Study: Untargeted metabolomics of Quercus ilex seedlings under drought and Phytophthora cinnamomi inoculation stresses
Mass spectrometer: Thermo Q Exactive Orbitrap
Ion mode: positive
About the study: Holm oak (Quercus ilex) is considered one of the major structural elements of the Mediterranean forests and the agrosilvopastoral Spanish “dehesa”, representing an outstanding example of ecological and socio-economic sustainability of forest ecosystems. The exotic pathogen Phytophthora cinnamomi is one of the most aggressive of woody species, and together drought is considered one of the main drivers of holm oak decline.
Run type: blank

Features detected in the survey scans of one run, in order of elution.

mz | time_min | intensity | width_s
241.0290 | 6.93 | 1.0e6 | 4
116.9814 | 6.94 | 3.8e5 | 15
157.0494 | 6.94 | 3.0e5 | 8
149.0070 | 6.95 | 3.2e5 | 12
149.0179 | 6.95 | 3.0e5 | 6
98.9858 | 6.96 | 1.9e5 | 8
157.1221 | 6.99 | 2.1e5 | 33
181.1224 | 7.01 | 2.1e5 | 7
130.9650 | 7.03 | 7.3e5 | 30
277.1407 | 7.03 | 3.7e5 | 3
193.1195 | 7.06 | 4.1e5 | 5
109.0646 | 7.06 | 2.4e5 | 21
489.2637 | 7.07 | 2.9e5 | 4
231.1587 | 7.07 | 2.2e5 | 4
225.1093 | 7.08 | 5.0e5 | 4
227.1248 | 7.11 | 7.1e5 | 4
116.9814 | 7.15 | 4.4e5 | 19
97.1010 | 7.16 | 5.5e5 | 37
157.0494 | 7.17 | 2.5e5 | 7
177.0881 | 7.17 | 2.2e5 | 3
158.9975 | 7.18 | 4.6e5 | 374
229.1406 | 7.18 | 2.6e5 | 3
207.1380 | 7.19 | 2.7e5 | 39
159.0156 | 7.20 | 3.6e5 | 39
157.0493 | 7.20 | 2.4e5 | 2
489.2637 | 7.21 | 2.1e5 | 5
233.0936 | 7.23 | 1.9e5 | 3
156.0418 | 7.24 | 4.2e5 | 140
149.0182 | 7.24 | 3.3e5 | 22
159.1166 | 7.25 | 8.3e5 | 3
116.9820 | 7.26 | 3.8e5 | 13
169.0495 | 7.26 | 2.0e5 | 16
115.1116 | 7.28 | 2.0e5 | 34
225.1092 | 7.29 | 9.1e5 | 4
217.1431 | 7.29 | 4.2e5 | 4
149.0180 | 7.31 | 3.3e5 | 7
144.1380 | 7.36 | 4.3e5 | 4
159.0156 | 7.36 | 4.1e5 | 11
157.0494 | 7.36 | 2.5e5 | 7
187.1325 | 7.37 | 5.1e5 | 5
